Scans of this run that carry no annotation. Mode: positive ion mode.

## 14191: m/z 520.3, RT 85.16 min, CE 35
strong (>30%): 184.0 502.3
medium (5-30%): 379.3
weak (<5%): 258.2 297.2 301.5 309.5 357.9 363.0 421.4 430.0 434.7 471.3 474.2 475.2 476.9 479.5 484.3

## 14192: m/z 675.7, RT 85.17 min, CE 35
strong (>30%): 249.3 657.3
medium (5-30%): 284.0 300.0 369.1 425.3 428.1 441.3 457.4 471.2 481.4 537.6 545.4 593.4 603.2 631.0 639.6 658.3

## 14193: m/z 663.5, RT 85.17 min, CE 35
strong (>30%): 551.2 607.3
medium (5-30%): 495.4
weak (<5%): 321.2 431.2 440.7 506.0 519.4 521.1 546.3 609.5 627.3 644.6 645.3

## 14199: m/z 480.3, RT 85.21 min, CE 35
strong (>30%): 339.3
medium (5-30%): 462.4
weak (<5%): 381.1 399.2 461.7

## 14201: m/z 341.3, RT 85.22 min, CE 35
strong (>30%): 325.2
weak (<5%): 122.9 130.9 135.0 148.9 171.0 175.1 189.1 204.9 247.2 249.3 295.2 301.3 307.3

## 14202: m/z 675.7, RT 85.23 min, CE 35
strong (>30%): 327.3 597.7 613.1 629.3
medium (5-30%): 257.1 321.4 345.3 360.9 386.5 417.5 421.9 446.0 467.1 534.6 567.1 577.3 657.4 660.8

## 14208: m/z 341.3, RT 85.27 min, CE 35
strong (>30%): 325.2
medium (5-30%): 307.1
weak (<5%): 108.8 110.9 120.9 123.1 135.0 137.1 175.0 247.4 283.1 323.0

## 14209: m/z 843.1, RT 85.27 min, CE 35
strong (>30%): 264.2 377.2 397.2 409.1 425.5 496.0 498.9 500.3 534.9 540.6 583.2 666.4 707.2 727.1 738.1 780.6 793.1 824.2

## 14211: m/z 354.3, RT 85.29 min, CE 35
strong (>30%): 313.1 331.0
medium (5-30%): 295.1 336.3
weak (<5%): 128.9 131.0 294.2 308.1 337.2 338.2

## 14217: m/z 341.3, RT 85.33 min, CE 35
strong (>30%): 323.2
medium (5-30%): 120.9 135.0 247.3
weak (<5%): 107.0 109.0 149.1 157.0 161.0 173.0 183.0 217.2 231.1 245.2 295.1 299.2 305.1 313.3

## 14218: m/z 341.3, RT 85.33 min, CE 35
strong (>30%): 325.2
weak (<5%): 109.0 123.0 135.0 136.8 163.2 175.0 187.0 189.3 218.9 231.1 247.2 249.1 265.1 273.3 297.1 307.2 323.4

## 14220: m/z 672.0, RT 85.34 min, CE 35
strong (>30%): 415.0 583.8 653.2 654.3
medium (5-30%): 268.0 381.0 483.4 495.3 499.6 510.0 530.8 539.4 581.9 590.7 604.0 604.7 625.8 644.1

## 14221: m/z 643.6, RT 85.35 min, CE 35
strong (>30%): 311.1 335.4 336.4 413.2 509.3 596.6 625.4 626.8
medium (5-30%): 351.1 369.6 377.2 399.7 415.1 476.1 568.5 598.0 607.0 608.5

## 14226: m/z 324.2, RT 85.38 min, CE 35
strong (>30%): 268.1
weak (<5%): 212.1 306.2

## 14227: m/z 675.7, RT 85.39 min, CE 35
strong (>30%): 657.3
medium (5-30%): 313.1 327.1 346.0 387.6 398.8 407.4 411.1 429.2 457.4 528.8 541.5 549.6 577.6 590.8 611.3 615.4 658.2

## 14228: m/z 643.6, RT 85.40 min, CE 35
strong (>30%): 307.1 371.0 453.2 454.9 467.5 567.8 580.0 585.4 625.4
medium (5-30%): 281.0 293.0 336.8 429.1 496.9 542.5 544.4 607.0 611.3

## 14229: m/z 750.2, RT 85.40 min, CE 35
strong (>30%): 303.5 340.6 343.1 473.2 538.1 562.2 618.1 629.4 642.5 647.8 648.4 675.6 676.2 687.4 718.3 731.3 732.5 749.9

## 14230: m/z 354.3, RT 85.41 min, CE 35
strong (>30%): 313.2
medium (5-30%): 295.1 331.0 336.2
weak (<5%): 129.0 152.8 168.1 214.5 267.1 280.2 296.1 310.0 318.2 327.3 337.2 353.9

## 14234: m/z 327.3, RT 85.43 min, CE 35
strong (>30%): 310.3
medium (5-30%): 228.2 250.3 282.2 292.2
weak (<5%): 128.9 130.0 143.1 143.9 155.9 213.0 214.0 218.0 227.0 249.3 279.4 297.1 300.1

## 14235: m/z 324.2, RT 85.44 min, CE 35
strong (>30%): 268.2
weak (<5%): 212.0 306.1

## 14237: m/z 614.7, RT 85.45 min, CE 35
strong (>30%): 311.4 573.0 596.4
medium (5-30%): 237.3 251.1 343.4 368.4 408.3 437.1 485.0 501.8 540.6 561.2 568.5 571.4 579.3 594.2 597.4

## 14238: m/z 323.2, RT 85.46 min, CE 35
strong (>30%): 268.1 305.1
medium (5-30%): 105.0 121.0 123.1 133.0 157.1 182.2 183.1 191.1 197.0 245.2 247.2 263.2 265.3 277.1 287.1 295.3

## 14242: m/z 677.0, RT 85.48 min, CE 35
strong (>30%): 591.2 639.1 659.3
medium (5-30%): 265.3 282.9 381.2 435.5 441.0 530.4 547.2 589.2 594.7 608.6 610.3 617.3 641.4 648.7 668.1

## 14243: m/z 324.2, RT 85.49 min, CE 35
strong (>30%): 268.1
weak (<5%): 212.0 306.2

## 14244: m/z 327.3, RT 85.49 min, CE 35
strong (>30%): 310.2
medium (5-30%): 250.2 282.3
weak (<5%): 128.8 129.9 144.1 145.8 155.0 155.9 213.3 214.2 227.4 228.2 249.2 268.3 292.1 297.3 311.1

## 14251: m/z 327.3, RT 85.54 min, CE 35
strong (>30%): 310.2
medium (5-30%): 250.2 282.2 292.1
weak (<5%): 110.7 125.0 128.9 129.9 143.9 156.1 212.6 214.1 228.1 246.0 268.1 299.7 300.4 311.1

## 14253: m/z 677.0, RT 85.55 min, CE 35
strong (>30%): 333.1 340.4 350.9 375.2 399.5 464.2 579.6 587.8 633.5 658.3 659.3
medium (5-30%): 253.4 367.3 390.9 397.9 451.2 569.0 645.2

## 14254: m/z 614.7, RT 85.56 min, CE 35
strong (>30%): 339.2 373.3 461.6 525.3 579.2 596.4 597.4
medium (5-30%): 182.2 284.1 307.5 309.4 439.1 494.0 532.6 554.8 583.5 585.5 589.9

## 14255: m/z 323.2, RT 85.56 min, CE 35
strong (>30%): 268.2 305.1
medium (5-30%): 94.9 140.8 161.1 165.0 168.9 183.0 245.2 247.3 267.4 277.3 282.0
weak (<5%): 147.0 157.0 189.1 239.2 281.3

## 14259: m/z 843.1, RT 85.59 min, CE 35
strong (>30%): 346.3 372.3 492.1 523.3 537.3 561.6 579.9 627.8 670.1 701.3 716.6 787.7 789.4 796.4 825.1
medium (5-30%): 491.1 502.4 651.5

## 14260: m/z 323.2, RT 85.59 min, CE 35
strong (>30%): 268.3 305.1
medium (5-30%): 129.0 149.0 171.0 183.0 197.0 245.3 247.3 253.2 263.3 265.2 267.6 277.2 281.5 287.2 295.2 308.0

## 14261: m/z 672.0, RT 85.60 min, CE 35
strong (>30%): 281.1 361.3 425.0 443.2 461.0 483.9 539.3 583.3 608.3 624.5 653.3 654.2 654.9
medium (5-30%): 335.3 389.9 605.8 611.3 613.7

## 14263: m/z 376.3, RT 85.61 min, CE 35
strong (>30%): 341.1 358.3
medium (5-30%): 153.2 192.0 197.3 221.1 222.1 296.2 319.8 327.3 330.9 335.3 345.1 348.1 359.3 360.2 367.2 376.3

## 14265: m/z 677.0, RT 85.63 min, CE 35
strong (>30%): 460.2 467.3 470.6 497.1 618.4 619.7 658.5 659.7
medium (5-30%): 325.1 341.4 408.2 415.3 472.6 473.3 528.0 617.2 623.2 640.6

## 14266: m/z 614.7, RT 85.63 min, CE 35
strong (>30%): 565.3 596.5
medium (5-30%): 264.9 309.1 452.3 484.4 494.3 524.9 525.6 539.3 555.6 568.3 573.0 576.0 578.5 579.5 582.4 599.8

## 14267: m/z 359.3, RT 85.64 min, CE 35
strong (>30%): 341.2
medium (5-30%): 251.1 265.3 323.3
weak (<5%): 120.9 149.2 172.9 215.5 233.2 247.2 271.1 278.0 288.3 318.0 328.5 331.6 342.1 350.1

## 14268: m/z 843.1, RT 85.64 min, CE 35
strong (>30%): 444.5 538.3 545.8 553.6 561.4 600.9 643.0 695.2 740.4 778.3 789.1 801.1 824.4 825.4 828.4
medium (5-30%): 369.3 448.5 721.8

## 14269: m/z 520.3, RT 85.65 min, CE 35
strong (>30%): 184.0 502.4
weak (<5%): 211.0 225.0 232.1 233.3 269.5 292.8 347.7 387.3 397.2 453.5 461.6 471.4 472.3 474.9 488.6 503.5

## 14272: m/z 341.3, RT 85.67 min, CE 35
strong (>30%): 324.2
medium (5-30%): 248.3
weak (<5%): 121.0 135.1 136.1 150.0 163.1 173.0 183.0 186.4 232.1 245.9 247.1 282.1 296.1 299.2 300.1 306.3

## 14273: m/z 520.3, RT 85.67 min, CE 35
strong (>30%): 184.0 502.4
medium (5-30%): 503.6
weak (<5%): 208.2 257.8 296.4 315.1 324.3 325.2 371.4 386.3 390.2 421.3 471.3 479.0 483.7 488.3 489.0

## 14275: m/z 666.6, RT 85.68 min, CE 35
strong (>30%): 516.2 592.2 630.5 635.8 648.5
medium (5-30%): 239.2 279.3 293.2 296.5 301.1 365.2 507.7 558.4 598.9 607.1 609.4 616.5 637.4

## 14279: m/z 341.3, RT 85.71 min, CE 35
strong (>30%): 325.2
medium (5-30%): 307.3
weak (<5%): 108.8 123.1 130.9 134.9 151.0 161.0 165.1 185.0 215.1 219.2 247.2 249.2 299.9 301.3 315.2 326.2

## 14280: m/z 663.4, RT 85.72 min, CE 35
strong (>30%): 551.3 607.2
weak (<5%): 405.7 418.9 495.2 571.3 607.9 627.3 631.3 645.4

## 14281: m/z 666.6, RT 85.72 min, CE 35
strong (>30%): 279.3 291.0 354.1 450.7 468.6 477.5 528.9 533.1 552.5 554.4 584.3 599.1 606.5 609.3 620.4 631.3 648.1 649.0

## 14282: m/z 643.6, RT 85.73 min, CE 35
strong (>30%): 320.2 335.4 516.4 533.3 557.6 623.1 624.9 625.5
medium (5-30%): 294.8 309.6 311.2 344.2 397.5 410.8 429.6 582.3 597.5 626.4

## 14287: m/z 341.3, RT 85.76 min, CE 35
strong (>30%): 323.2
medium (5-30%): 135.0 231.1 247.2
weak (<5%): 107.0 109.0 120.9 137.0 142.9 147.0 149.0 163.0 173.0 183.0 205.2 245.3 295.3 305.3

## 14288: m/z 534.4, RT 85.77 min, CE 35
strong (>30%): 183.9 220.8 334.2 346.3 366.0 376.9 381.3 445.2 446.3 489.0 499.0 515.9 516.7 525.1
medium (5-30%): 181.1 247.1 355.5 422.2

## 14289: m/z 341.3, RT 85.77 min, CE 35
strong (>30%): 325.2
medium (5-30%): 307.2
weak (<5%): 109.0 110.9 123.0 130.9 136.1 137.0 169.0 222.8 247.3 249.2 265.1 278.4 281.4 301.3 311.2 315.1

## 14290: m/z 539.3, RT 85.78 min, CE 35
strong (>30%): 203.2 259.0 435.3 479.3 481.0 493.3 521.2
medium (5-30%): 185.1 265.6 359.1 377.0 378.5 397.1 455.7 477.3 489.5 494.1 508.3

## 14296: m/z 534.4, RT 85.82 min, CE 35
strong (>30%): 355.4 430.6 480.0 499.6 516.8
medium (5-30%): 220.0 223.4 254.2 273.7 367.1 418.3 421.2 454.1 477.4 487.8 498.6 518.2 534.3

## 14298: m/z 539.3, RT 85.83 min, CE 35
strong (>30%): 202.9 259.0 377.4 521.3
medium (5-30%): 196.1 267.3 295.0 341.0 367.1 375.3 407.0 423.4 425.2 454.9 466.8 502.7 522.7 529.6

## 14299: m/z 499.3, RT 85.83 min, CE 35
strong (>30%): 337.3 445.3 463.4 481.2
medium (5-30%): 187.1 201.2 245.3 263.3 305.6 317.2 329.4 335.3 353.4 362.9 371.4 389.3 407.4 427.4

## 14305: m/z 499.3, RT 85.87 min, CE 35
strong (>30%): 337.3 445.3 463.4 481.3
medium (5-30%): 196.8 219.2 245.2 291.4 317.1 335.3 345.5 353.2 371.2 379.2 385.0 407.3 425.4 427.2

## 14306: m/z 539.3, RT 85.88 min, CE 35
strong (>30%): 202.8 259.1 377.4 521.0
medium (5-30%): 163.0 185.0 229.3 251.0 281.0 307.3 329.3 359.5 383.1 463.2 479.7 494.8 522.3 529.9

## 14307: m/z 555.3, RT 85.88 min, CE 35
strong (>30%): 449.3 536.5 537.4
medium (5-30%): 275.4 307.4 319.1 324.3 358.6 363.4 370.9 423.2 437.3 465.2 467.1 491.9 497.3 499.1 505.0

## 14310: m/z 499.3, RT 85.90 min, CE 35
strong (>30%): 337.2 445.4 463.5 481.3
medium (5-30%): 163.0 183.0 201.0 245.1 263.2 305.3 307.3 317.4 343.3 353.3 371.2 389.2 407.2 427.3

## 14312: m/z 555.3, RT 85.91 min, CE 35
strong (>30%): 211.2 212.1 219.1 283.2 349.4 367.2 464.9 469.5 475.6 488.4 512.5 523.3 536.0 537.2
medium (5-30%): 223.3 280.3 396.2 532.0

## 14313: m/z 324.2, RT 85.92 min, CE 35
strong (>30%): 268.1
weak (<5%): 212.1 305.5 306.2

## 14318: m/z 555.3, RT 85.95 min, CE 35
strong (>30%): 275.1 467.4 509.6 519.0 523.2 532.0 537.1
medium (5-30%): 179.2 210.1 305.5 310.0 334.1 361.2 367.4 435.2 519.8 536.4 538.2

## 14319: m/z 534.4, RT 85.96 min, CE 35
strong (>30%): 197.1 349.4 489.4 514.5 517.2
medium (5-30%): 181.0 230.8 291.9 355.4 359.3 384.1 461.1 478.5 492.5 499.9 503.3 517.9 521.2

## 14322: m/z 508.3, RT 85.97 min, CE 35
strong (>30%): 490.4
medium (5-30%): 184.1
weak (<5%): 151.2 258.3 325.2 329.0 332.9 350.3 389.4 417.3 419.1 445.4 453.5 465.3 466.4 471.6 477.2 499.5

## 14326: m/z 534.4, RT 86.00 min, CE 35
strong (>30%): 377.3 517.2
medium (5-30%): 195.2 221.1 244.8 269.2 271.3 293.1 337.2 339.1 356.3 421.1 463.0 473.4 474.5 490.0 500.2 530.7

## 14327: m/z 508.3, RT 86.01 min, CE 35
strong (>30%): 184.0 490.4
weak (<5%): 251.1 365.2 445.0 491.4 493.2 498.7 500.0

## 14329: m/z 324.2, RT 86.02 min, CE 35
strong (>30%): 268.1
weak (<5%): 212.1 306.2

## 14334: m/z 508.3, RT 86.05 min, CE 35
strong (>30%): 184.0 490.3
weak (<5%): 388.4 416.3 419.2 423.4 459.2 477.2 491.0 499.1

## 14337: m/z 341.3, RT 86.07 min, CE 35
strong (>30%): 325.2
medium (5-30%): 307.2
weak (<5%): 108.8 111.0 121.0 123.0 134.9 136.9 151.0 160.9 171.1 185.0 213.1 240.1 247.3 297.2 301.2 315.1

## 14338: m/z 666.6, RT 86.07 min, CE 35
strong (>30%): 254.9 281.1 308.3 348.3 408.3 464.1 486.3 493.1 532.4 553.3 588.2 610.5 617.3 620.6 628.4 630.4 648.0 648.7

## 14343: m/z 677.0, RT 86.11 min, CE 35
strong (>30%): 267.3 289.1 313.2 397.3 398.1 402.3 410.5 443.2 481.2 499.7 613.2 617.5 619.5 628.1 640.1 658.3 659.0 661.8

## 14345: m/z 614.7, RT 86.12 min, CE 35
strong (>30%): 307.5 551.0 568.1 572.8 578.2 579.1 596.3 596.9 597.6
medium (5-30%): 213.1 309.4 323.2 349.3 410.1 485.1 511.9 559.7 582.6

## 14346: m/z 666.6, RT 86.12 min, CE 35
strong (>30%): 460.5 468.3 565.1 581.4 586.2 610.4 643.7 648.4 656.9
medium (5-30%): 338.1 409.2 545.3 570.6 598.2 606.7 609.0 620.1 621.6

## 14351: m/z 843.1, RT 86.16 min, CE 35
strong (>30%): 239.0 285.1 393.4 551.4 572.3 594.4 714.1 769.4 811.2 814.6 824.6 825.2 838.6
medium (5-30%): 413.3 577.4 663.1 757.4 777.4

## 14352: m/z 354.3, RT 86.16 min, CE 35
strong (>30%): 313.2 331.1
medium (5-30%): 295.2 336.2
weak (<5%): 128.9 192.2 228.0 242.3 244.3 267.1 277.9 308.2 325.6 330.5 337.1 354.2

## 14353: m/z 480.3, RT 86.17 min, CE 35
strong (>30%): 339.4 462.1
medium (5-30%): 406.5 408.1 419.9 435.0
weak (<5%): 151.1 267.8 330.2 337.4 370.1 381.0 390.2 407.4 413.3 436.9 439.6 444.4

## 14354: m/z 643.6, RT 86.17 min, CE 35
strong (>30%): 335.3 455.4 609.2 625.3 626.1
medium (5-30%): 199.0 341.3 348.2 417.8 473.3 525.1 537.4 540.4 545.6 563.2 569.6 570.4 607.6

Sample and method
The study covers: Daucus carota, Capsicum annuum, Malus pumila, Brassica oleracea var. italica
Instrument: LTQ-FT (Thermo Fisher Scientific)
Run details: organism: Allium cepa; tissue: peeled bulb; isolate: KDRI2022_SE62_KP012
Data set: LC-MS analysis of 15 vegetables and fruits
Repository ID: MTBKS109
